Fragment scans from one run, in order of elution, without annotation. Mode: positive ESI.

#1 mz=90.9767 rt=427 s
big peaks (> 50 %) | 56.965
mid-size peaks (10–50 %) | 88.023
small peaks (≤ 10 %) | 68.012	74.975	77.017	79.018

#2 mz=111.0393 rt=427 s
big peaks (> 50 %) | 87.004
mid-size peaks (10–50 %) | 56.965	79.018	88.004	88.023	96.010	97.010
small peaks (≤ 10 %) | 72.937	77.013	77.999	86.018	89.002	90.948	98.007	106.015	108.958

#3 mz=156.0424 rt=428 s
big peaks (> 50 %) | 156.042
mid-size peaks (10–50 %) | 72.937	74.096	113.964	130.063	131.974
small peaks (≤ 10 %) | 84.960	90.948	115.964	126.956	139.077	144.966	151.961

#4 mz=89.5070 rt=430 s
big peaks (> 50 %) | 56.965
mid-size peaks (10–50 %) | 87.004
small peaks (≤ 10 %) | 55.935	72.081	72.937	74.976	77.999	79.018

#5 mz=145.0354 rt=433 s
big peaks (> 50 %) | 121.966
mid-size peaks (10–50 %) | 62.929	84.960	122.019
small peaks (≤ 10 %) | 59.061	86.097	97.008	102.971	103.956	120.981	122.970

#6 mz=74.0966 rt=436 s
big peaks (> 50 %) | 74.097
mid-size peaks (10–50 %) | 56.050
small peaks (≤ 10 %) | 57.534	59.521	61.209	71.029

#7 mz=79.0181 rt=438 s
big peaks (> 50 %) | 56.965
mid-size peaks (10–50 %) | 67.510	76.515
small peaks (≤ 10 %) | 58.505	68.012	74.976

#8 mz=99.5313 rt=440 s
big peaks (> 50 %) | 56.965	87.004
mid-size peaks (10–50 %) | 72.937	79.018	88.004	88.023	96.009	97.010
small peaks (≤ 10 %) | 55.055	68.993	77.013	83.086	86.018	89.002	90.948	98.007

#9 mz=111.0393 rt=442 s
big peaks (> 50 %) | 87.004
mid-size peaks (10–50 %) | 56.965	79.018	88.004	88.023	96.010	97.010
small peaks (≤ 10 %) | 72.937	77.013	77.999	86.018	89.002	90.948	98.007	106.015	108.959

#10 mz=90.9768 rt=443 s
big peaks (> 50 %) | 56.965
mid-size peaks (10–50 %) | 88.023
small peaks (≤ 10 %) | 74.976	77.017	79.018

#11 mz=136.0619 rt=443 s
big peaks (> 50 %) | 136.062
mid-size peaks (10–50 %) | 119.016
small peaks (≤ 10 %) | 93.070

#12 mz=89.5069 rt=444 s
big peaks (> 50 %) | 56.965
mid-size peaks (10–50 %) | 87.004
small peaks (≤ 10 %) | 72.081	72.937	74.976	74.998	79.018

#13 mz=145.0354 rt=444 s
big peaks (> 50 %) | 121.966	122.019
mid-size peaks (10–50 %) | 62.929	84.960
small peaks (≤ 10 %) | 58.066	81.014	81.070	90.020	97.008	99.081	102.970	103.956	112.076	120.981	127.076

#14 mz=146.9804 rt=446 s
big peaks (> 50 %) | 123.965
mid-size peaks (10–50 %) | 64.928	124.015
small peaks (≤ 10 %) | 88.953	100.022	103.041	105.954	106.963	120.024	121.966	122.019	142.026	146.982

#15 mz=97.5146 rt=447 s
big peaks (> 50 %) | 87.004
mid-size peaks (10–50 %) | 56.965	72.937	86.006	90.948	96.009
small peaks (≤ 10 %) | 56.050	70.942	71.941	74.998	77.999	84.003	95.012

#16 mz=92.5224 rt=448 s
big peaks (> 50 %) | 60.958
mid-size peaks (10–50 %) | 56.965
small peaks (≤ 10 %) | 58.961	71.029	81.015

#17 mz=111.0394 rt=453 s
big peaks (> 50 %) | 87.004
mid-size peaks (10–50 %) | 56.965	79.018	88.004	88.023	96.010	97.010
small peaks (≤ 10 %) | 72.937	77.013	77.999	86.018	89.002	90.948	98.008	106.015	108.959

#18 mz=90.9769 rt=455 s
big peaks (> 50 %) | 56.965
mid-size peaks (10–50 %) | 88.023
small peaks (≤ 10 %) | 58.961	77.017	79.018

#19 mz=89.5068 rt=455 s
big peaks (> 50 %) | 56.965
mid-size peaks (10–50 %) | 87.004
small peaks (≤ 10 %) | 72.044	72.081	72.937	79.018	86.007

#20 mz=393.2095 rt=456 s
big peaks (> 50 %) | 393.210
small peaks (≤ 10 %) | 70.065	84.045	86.097	100.941	120.081	123.123	150.027	161.192

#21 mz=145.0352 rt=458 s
big peaks (> 50 %) | 121.966	122.019
mid-size peaks (10–50 %) | 62.929	84.960
small peaks (≤ 10 %) | 56.965	59.061	72.081	80.940	85.065	97.008	102.970	103.956	104.008	118.065	120.981	129.047	134.094	137.146

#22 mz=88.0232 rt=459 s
big peaks (> 50 %) | 56.965	70.065
small peaks (≤ 10 %) | 53.039	72.937	73.094	86.006	86.018	88.023

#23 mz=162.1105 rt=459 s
big peaks (> 50 %) | 119.072	135.100	139.982	162.111
mid-size peaks (10–50 %) | 84.960	116.966	134.093
small peaks (≤ 10 %) | 80.945	102.970	115.970	117.980	118.065	120.078	131.072	132.078	133.085	136.104	138.986

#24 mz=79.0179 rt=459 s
big peaks (> 50 %) | 56.965
mid-size peaks (10–50 %) | 67.510	76.515
small peaks (≤ 10 %) | 58.505	74.976	79.018

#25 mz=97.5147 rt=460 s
big peaks (> 50 %) | 87.004
mid-size peaks (10–50 %) | 56.965	86.006	96.010
small peaks (≤ 10 %) | 55.935	56.050	72.937	74.998	77.999	84.003	90.948	95.012

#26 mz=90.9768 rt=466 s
big peaks (> 50 %) | 56.965
mid-size peaks (10–50 %) | 88.023
small peaks (≤ 10 %) | 79.018

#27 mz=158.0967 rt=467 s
big peaks (> 50 %) | 158.097
mid-size peaks (10–50 %) | 55.935	128.951	146.962
small peaks (≤ 10 %) | 72.937	73.945	88.969	90.948	90.977	97.008	97.065	106.992	108.958	114.972	125.003	125.961	135.946	153.956

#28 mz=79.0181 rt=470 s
big peaks (> 50 %) | 56.965
mid-size peaks (10–50 %) | 67.510	76.515
small peaks (≤ 10 %) | 58.505	74.976

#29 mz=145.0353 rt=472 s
big peaks (> 50 %) | 121.966	122.019
mid-size peaks (10–50 %) | 62.929	84.960
small peaks (≤ 10 %) | 56.965	59.061	97.008	99.081	102.970	103.956	120.981	122.970

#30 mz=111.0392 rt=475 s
big peaks (> 50 %) | 87.004
mid-size peaks (10–50 %) | 56.965	88.004	88.023	96.009	97.010
small peaks (≤ 10 %) | 72.937	77.013	77.999	79.018	86.018	89.002	90.948	98.007	106.015	108.958

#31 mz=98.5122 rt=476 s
big peaks (> 50 %) | 87.004
mid-size peaks (10–50 %) | 56.965	57.045	72.937	96.010
small peaks (≤ 10 %) | 58.029	77.999	79.018	86.006	88.005	88.023	90.948	97.010

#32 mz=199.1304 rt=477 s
big peaks (> 50 %) | 199.130
mid-size peaks (10–50 %) | 114.972	128.951	146.962
small peaks (≤ 10 %) | 50.069	55.935	58.065	88.968	125.003	125.961	135.946	138.066	140.073	153.956	158.961	176.015	176.972	194.991

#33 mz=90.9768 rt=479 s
big peaks (> 50 %) | 56.965
mid-size peaks (10–50 %) | 88.023
small peaks (≤ 10 %) | 79.018

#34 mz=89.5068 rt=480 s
big peaks (> 50 %) | 56.965
mid-size peaks (10–50 %) | 72.937	87.004
small peaks (≤ 10 %) | 71.050	72.045	72.081	74.975	79.018	84.003

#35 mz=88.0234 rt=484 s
big peaks (> 50 %) | 56.965	70.065
small peaks (≤ 10 %) | 53.039	70.942	71.049	72.937	74.975	79.018	86.006	88.023

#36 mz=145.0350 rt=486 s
big peaks (> 50 %) | 121.966	122.019
mid-size peaks (10–50 %) | 62.929	84.960
small peaks (≤ 10 %) | 56.965	85.040	97.007	102.970	103.956	120.981	130.010

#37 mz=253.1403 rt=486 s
big peaks (> 50 %) | 253.140
mid-size peaks (10–50 %) | 179.068	195.099
small peaks (≤ 10 %) | 85.040	145.828	163.884	195.114	224.077

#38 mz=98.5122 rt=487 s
big peaks (> 50 %) | 87.004
mid-size peaks (10–50 %) | 56.965	57.045	72.937	96.009
small peaks (≤ 10 %) | 55.935	58.029	74.997	77.999	81.070	86.007	88.004	88.023	90.948	97.010

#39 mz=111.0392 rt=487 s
big peaks (> 50 %) | 87.004
mid-size peaks (10–50 %) | 56.965	88.004	88.023	96.009	97.010
small peaks (≤ 10 %) | 60.045	72.937	77.013	77.999	79.018	86.018	89.002	90.948	98.007	106.015	108.958

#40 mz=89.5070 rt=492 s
big peaks (> 50 %) | 56.965
mid-size peaks (10–50 %) | 72.937	87.004
small peaks (≤ 10 %) | 55.935	72.045	72.081	79.018

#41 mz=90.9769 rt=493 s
big peaks (> 50 %) | 56.965
mid-size peaks (10–50 %) | 88.023
small peaks (≤ 10 %) | 68.012	74.976	77.017	79.018

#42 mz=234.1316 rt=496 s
big peaks (> 50 %) | 160.109
mid-size peaks (10–50 %) | 132.077	171.100	191.090	211.940	217.105
small peaks (≤ 10 %) | 75.030	152.822	193.930

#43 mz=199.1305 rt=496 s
big peaks (> 50 %) | 199.131
mid-size peaks (10–50 %) | 114.972	128.951	135.945	146.961	153.956	158.961
small peaks (≤ 10 %) | 55.935	72.937	73.945	88.969	90.977	106.980	107.950	125.003	125.961	135.081	176.970

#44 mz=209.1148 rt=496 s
big peaks (> 50 %) | 209.115
mid-size peaks (10–50 %) | 84.960	143.997	168.076
small peaks (≤ 10 %) | 102.970	120.982	125.986	151.073	162.008	167.082	186.965

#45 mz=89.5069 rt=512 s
big peaks (> 50 %) | 56.965
mid-size peaks (10–50 %) | 87.004
small peaks (≤ 10 %) | 72.045	72.081	72.937	74.998	77.999	79.018	86.006

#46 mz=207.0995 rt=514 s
big peaks (> 50 %) | 84.960
mid-size peaks (10–50 %) | 102.970	125.987	143.997
small peaks (≤ 10 %) | 68.943	73.065	120.981	147.067	162.008	165.090	191.089	197.987

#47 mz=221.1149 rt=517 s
big peaks (> 50 %) | 221.115
mid-size peaks (10–50 %) | 90.977
small peaks (≤ 10 %) | 78.104	123.042	168.143

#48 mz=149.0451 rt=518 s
big peaks (> 50 %) | 107.951	125.961
mid-size peaks (10–50 %) | 62.065	67.935	89.940	91.058	92.080	122.019	130.967
small peaks (≤ 10 %) | 78.950

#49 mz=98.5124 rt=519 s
big peaks (> 50 %) | 57.045	87.004
mid-size peaks (10–50 %) | 56.965	72.937	96.009
small peaks (≤ 10 %) | 58.029	77.999	79.018	90.948	97.010

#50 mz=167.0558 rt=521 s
big peaks (> 50 %) | 111.021
mid-size peaks (10–50 %) | 84.960	139.052
small peaks (≤ 10 %) | 102.970	112.024	120.981	143.997	149.045	167.056

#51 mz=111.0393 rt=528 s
big peaks (> 50 %) | 87.004
mid-size peaks (10–50 %) | 56.965	88.004	88.023	96.009	97.010
small peaks (≤ 10 %) | 60.045	72.937	77.013	77.999	79.018	86.018	89.002	90.948	93.070	98.007	105.014	106.015

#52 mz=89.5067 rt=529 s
big peaks (> 50 %) | 56.965
mid-size peaks (10–50 %) | 72.937	87.004
small peaks (≤ 10 %) | 60.004	72.045	72.081	74.975	79.018

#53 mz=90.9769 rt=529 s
big peaks (> 50 %) | 56.965
mid-size peaks (10–50 %) | 88.023
small peaks (≤ 10 %) | 74.976	77.017	79.018

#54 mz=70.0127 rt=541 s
big peaks (> 50 %) | 56.965
mid-size peaks (10–50 %) | 67.510
small peaks (≤ 10 %) | 63.213

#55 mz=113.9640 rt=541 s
big peaks (> 50 %) | 71.029
mid-size peaks (10–50 %) | 69.070	72.937	80.035	90.948	91.001
small peaks (≤ 10 %) | 54.992	59.050	86.872	87.916	90.001	92.000	99.007	100.006	108.959	113.964

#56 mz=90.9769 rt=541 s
big peaks (> 50 %) | 56.965
small peaks (≤ 10 %) | 79.018	88.024

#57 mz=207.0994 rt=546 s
big peaks (> 50 %) | 84.960
mid-size peaks (10–50 %) | 102.970	125.987	143.997	207.100
small peaks (≤ 10 %) | 72.029	88.021	120.981	139.880	155.975	162.008	165.804

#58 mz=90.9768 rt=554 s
big peaks (> 50 %) | 56.965
mid-size peaks (10–50 %) | 88.023
small peaks (≤ 10 %) | 74.976	79.018

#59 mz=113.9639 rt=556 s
big peaks (> 50 %) | 71.029
mid-size peaks (10–50 %) | 72.937	80.035	90.948
small peaks (≤ 10 %) | 75.038	89.040	91.001	99.006	100.006	108.959	113.964

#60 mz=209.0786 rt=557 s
big peaks (> 50 %) | 84.960
mid-size peaks (10–50 %) | 102.970	125.986	143.997	168.077
small peaks (≤ 10 %) | 120.981	150.067	186.965	209.079

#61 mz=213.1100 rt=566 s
big peaks (> 50 %) | 186.092	213.111
mid-size peaks (10–50 %) | 69.070	88.076	141.000

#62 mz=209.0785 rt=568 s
big peaks (> 50 %) | 84.960
mid-size peaks (10–50 %) | 102.970	125.987	143.997	168.077
small peaks (≤ 10 %) | 120.981	167.081	209.079

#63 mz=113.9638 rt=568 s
big peaks (> 50 %) | 71.029
mid-size peaks (10–50 %) | 72.937	80.035	90.948	91.001
small peaks (≤ 10 %) | 69.070	92.000	97.065	99.006	100.006	100.025	108.959	113.964

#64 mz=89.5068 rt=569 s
big peaks (> 50 %) | 56.965
mid-size peaks (10–50 %) | 72.937	87.004
small peaks (≤ 10 %) | 72.081	79.018

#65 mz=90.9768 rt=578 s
big peaks (> 50 %) | 56.965
mid-size peaks (10–50 %) | 88.023
small peaks (≤ 10 %) | 68.012	74.975	77.017	79.018

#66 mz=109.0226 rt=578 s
big peaks (> 50 %) | 87.004
mid-size peaks (10–50 %) | 86.007	96.010
small peaks (≤ 10 %) | 67.055	68.994	72.937	77.999	90.948	95.012

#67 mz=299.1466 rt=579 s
big peaks (> 50 %) | 167.068	183.062	299.147
mid-size peaks (10–50 %) | 70.041	80.023	95.047	100.039	133.946	138.065
small peaks (≤ 10 %) | 56.963	105.001

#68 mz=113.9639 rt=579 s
big peaks (> 50 %) | 71.029
mid-size peaks (10–50 %) | 72.937	80.035	90.948	91.002
small peaks (≤ 10 %) | 89.040	90.001	92.000	100.006	100.025	108.958

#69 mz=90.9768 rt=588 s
big peaks (> 50 %) | 56.965
mid-size peaks (10–50 %) | 88.023
small peaks (≤ 10 %) | 74.976	79.018

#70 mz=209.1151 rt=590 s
big peaks (> 50 %) | 84.960
mid-size peaks (10–50 %) | 102.971	120.981	143.997	168.077
small peaks (≤ 10 %) | 63.022	125.987	150.066	157.928	167.082	209.116

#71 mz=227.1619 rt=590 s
big peaks (> 50 %) | 227.162
mid-size peaks (10–50 %) | 90.977
small peaks (≤ 10 %) | 88.904	121.836	128.951	146.961	157.872	163.003	163.941	181.951

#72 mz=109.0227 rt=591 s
big peaks (> 50 %) | 87.004
mid-size peaks (10–50 %) | 86.007	96.010
small peaks (≤ 10 %) | 67.054	72.937	74.998	77.999	90.948	95.012

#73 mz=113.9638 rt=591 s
big peaks (> 50 %) | 71.029	80.035
mid-size peaks (10–50 %) | 72.937	90.948	91.001
small peaks (≤ 10 %) | 93.902	99.006	100.006	100.024	108.959	113.964

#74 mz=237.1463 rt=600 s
big peaks (> 50 %) | 237.146
mid-size peaks (10–50 %) | 172.978
small peaks (≤ 10 %) | 140.878	143.007	213.923

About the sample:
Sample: run type: pooled QC; method: positive mode, data-dependent MS2, Q Exactive
Study: Metabolomics Workbench ST000288 - GNPS - Metabolomic profiling of AML Cell Lines
Tags: Metabolomics Workbench, ST000288, In vitro study
MassIVE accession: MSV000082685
